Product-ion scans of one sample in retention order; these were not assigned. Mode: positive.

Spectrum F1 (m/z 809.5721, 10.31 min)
peak_mz  I
117.0616  1
157.0778  1
172.0926  1
175.1105  1
186.1021  1
321.2674  1
337.2639  3
602.1411  1
603.1385  2
604.1392  2
606.1418  1
806.2350  3
807.2335  5
809.5720  100

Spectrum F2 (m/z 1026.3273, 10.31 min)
peak_mz  I
221.0666  22
239.0760  32
299.0501  26
355.0581  36
429.0815  23
467.0965  21
507.0901  33
541.1198  95
542.1193  49
543.1171  33
615.1385  27
1022.2314  49
1023.2271  100
1024.2266  72

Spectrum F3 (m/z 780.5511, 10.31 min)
peak_mz  I
117.0625  1
186.1005  1
233.1566  1
325.2265  1
337.2675  2
355.0584  1
356.0573  1
505.3311  1
632.9301  1
777.5508  1
778.5334  1
778.5721  1
778.6948  1
780.5498  100

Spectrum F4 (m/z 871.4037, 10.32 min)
peak_mz  I
299.0508  1
301.0476  1
387.2872  1
867.6164  11
868.1157  15
868.6178  9
869.1199  3
869.6229  1
871.4039  100

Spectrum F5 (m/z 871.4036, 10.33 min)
peak_mz  I
387.2839  1
867.6129  11
868.1174  15
868.6168  9
869.1171  4
869.6211  1
871.4028  100

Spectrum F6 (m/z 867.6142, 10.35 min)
peak_mz  I
237.0629  5
299.0485  10
300.0479  4
355.0598  10
356.0624  4
371.0916  6
387.2833  14
388.2870  5
415.0296  4
461.3124  4
503.1048  5
865.5963  8
866.0994  7
867.6131  100

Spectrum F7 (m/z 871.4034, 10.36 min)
peak_mz  I
299.0472  1
867.1099  1
867.6136  29
868.1153  38
868.6171  22
869.1172  9
869.6227  3
871.4030  100

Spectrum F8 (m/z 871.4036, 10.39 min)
peak_mz  I
299.0515  1
387.2839  1
867.1103  1
867.6141  24
868.1171  30
868.6180  17
869.1172  7
869.6225  3
871.4034  100

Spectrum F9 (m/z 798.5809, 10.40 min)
peak_mz  I
117.0617  27
157.0777  10
175.1107  16
183.1167  11
186.1033  21
233.1574  15
251.2220  13
279.2174  17
296.2022  15
325.2257  18
337.2627  100
338.2678  29
354.2477  11
545.3672  9

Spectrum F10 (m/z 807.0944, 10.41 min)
peak_mz  I
117.0612  31
157.0785  20
175.1104  34
186.1037  26
233.1570  17
279.2196  15
321.2679  16
337.2639  100
338.2668  22
389.2456  15
447.2864  18
603.1387  16
604.1392  15
661.4494  18

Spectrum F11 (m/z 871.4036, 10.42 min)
peak_mz  I
867.1068  6
867.6127  81
868.1152  100
868.6159  54
869.1181  22
869.2179  2
869.6163  6
871.4036  85

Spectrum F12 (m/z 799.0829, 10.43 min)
peak_mz  I
115.0462  9
117.0616  24
175.1107  20
186.1027  13
233.1591  12
279.2184  15
296.2008  13
325.2238  13
325.7248  9
337.2626  100
338.2667  23
487.3218  12
545.3598  10
603.4106  9

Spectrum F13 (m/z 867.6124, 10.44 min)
peak_mz  I
117.0620  1
173.1317  2
175.1085  1
237.0616  2
299.0509  2
319.2539  1
335.2473  1
355.0581  4
356.0623  1
864.5046  4
865.5125  2
865.6012  4
866.1070  3
867.6130  100

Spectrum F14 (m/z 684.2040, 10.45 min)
peak_mz  I
149.0195  20
167.0322  22
221.0663  24
225.0247  36
239.0781  40
284.9965  21
299.0488  28
341.0075  33
355.0604  57
359.0193  100
360.0198  27
361.0185  19
429.0825  61
430.0834  27

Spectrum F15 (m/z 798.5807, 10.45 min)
peak_mz  I
99.0491  11
117.0616  32
157.0769  11
175.1100  10
183.1164  10
186.1031  18
233.1570  12
279.2178  13
325.2242  13
337.2623  100
338.2672  26
447.2912  11
551.3881  10
795.5485  9

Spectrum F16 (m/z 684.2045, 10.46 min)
peak_mz  I
167.0330  19
221.0659  23
225.0251  32
239.0781  45
284.9965  22
299.0497  24
341.0078  40
355.0604  65
356.0614  22
359.0190  100
360.0196  34
361.0178  20
429.0822  69
430.0835  27

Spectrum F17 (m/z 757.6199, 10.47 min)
peak_mz  I
162.9725  1
755.4882  1
755.5365  1
755.6125  4
757.6193  100

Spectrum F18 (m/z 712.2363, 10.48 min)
peak_mz  I
301.1974  13
495.2606  27
496.2635  23
551.3237  16
552.3351  15
561.3932  23
608.3938  17
644.4310  18
664.4608  14
694.6768  12
709.1645  29
709.5612  100
710.1708  22
710.5648  75

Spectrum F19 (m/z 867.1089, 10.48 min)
peak_mz  I
157.0791  1
173.1300  1
237.0598  1
238.0656  1
299.0492  1
335.2533  2
355.0611  2
356.0596  1
863.4988  5
864.0906  1
864.5024  4
865.5015  2
865.5993  2
867.1097  100

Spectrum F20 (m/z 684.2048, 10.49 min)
peak_mz  I
149.0197  20
167.0320  18
221.0662  24
225.0256  32
239.0784  43
284.9969  19
299.0490  27
341.0080  37
355.0602  60
356.0608  21
359.0195  100
360.0195  36
429.0823  65
430.0839  28

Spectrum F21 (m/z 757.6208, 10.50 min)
peak_mz  I
561.3910  1
754.8444  1
755.4638  1
755.5278  1
755.6154  2
757.6203  100

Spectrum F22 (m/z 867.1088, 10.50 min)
peak_mz  I
117.0609  2
173.1294  1
175.1115  1
186.1012  1
233.1587  1
335.2450  1
355.0604  1
447.2888  1
719.4960  1
863.4985  5
864.5057  5
865.5031  3
865.6027  3
867.1086  100

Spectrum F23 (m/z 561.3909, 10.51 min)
peak_mz  I
116.0228  2
142.9126  60
144.9098  3
160.9265  3
172.0919  3
282.2661  2
299.2939  2
307.3018  2
332.2817  2
559.1304  5
559.3759  3
559.4187  2
559.5141  34
561.3900  100

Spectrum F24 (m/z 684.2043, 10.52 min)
peak_mz  I
149.0199  19
167.0322  21
221.0663  23
225.0251  36
239.0784  45
284.9964  23
299.0492  27
341.0075  32
355.0605  60
356.0600  21
359.0191  100
360.0196  32
429.0821  61
430.0827  27

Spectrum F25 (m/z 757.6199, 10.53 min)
peak_mz  I
561.3865  1
621.4001  1
754.5380  1
754.5963  1
754.6805  1
755.4664  1
755.4868  1
755.5383  1
755.6069  2
755.6504  3
756.0058  1
757.6191  100

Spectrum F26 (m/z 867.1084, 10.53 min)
peak_mz  I
175.1108  1
237.0617  1
277.2024  1
335.2484  1
355.0611  2
356.0665  1
357.0533  1
863.4958  5
863.5987  1
864.5017  5
864.6008  1
865.5015  2
865.5988  2
867.1076  100

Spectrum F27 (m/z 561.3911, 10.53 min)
peak_mz  I
97.0695  1
142.9122  58
144.9124  3
160.9237  1
172.0911  1
282.2617  2
332.2843  1
528.3929  1
558.4969  1
559.1277  8
559.3859  4
559.5148  27
561.3904  100

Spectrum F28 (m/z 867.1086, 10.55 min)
peak_mz  I
117.0607  2
186.1021  2
237.0666  2
353.2348  1
355.0606  3
371.0924  1
429.0802  1
863.4977  6
864.5004  5
864.6115  2
865.3106  1
865.5021  3
865.5986  2
867.1093  100

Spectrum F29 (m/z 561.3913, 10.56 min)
peak_mz  I
142.9122  68
160.9247  6
282.2667  3
310.3026  2
558.4363  1
558.4972  1
558.5281  2
559.1258  8
559.3862  7
559.5168  40
561.3904  100

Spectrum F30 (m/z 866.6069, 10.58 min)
peak_mz  I
237.0626  2
299.0486  1
335.2455  2
355.0625  2
356.0604  2
371.0854  1
429.0752  1
863.4959  12
863.5817  1
863.6469  1
864.1274  1
864.5006  6
864.5982  2
866.6050  100

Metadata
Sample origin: Cyanobacteria
MS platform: maXis
Method: C18 reversed phase, ESI, maXis Q-TOF
Study: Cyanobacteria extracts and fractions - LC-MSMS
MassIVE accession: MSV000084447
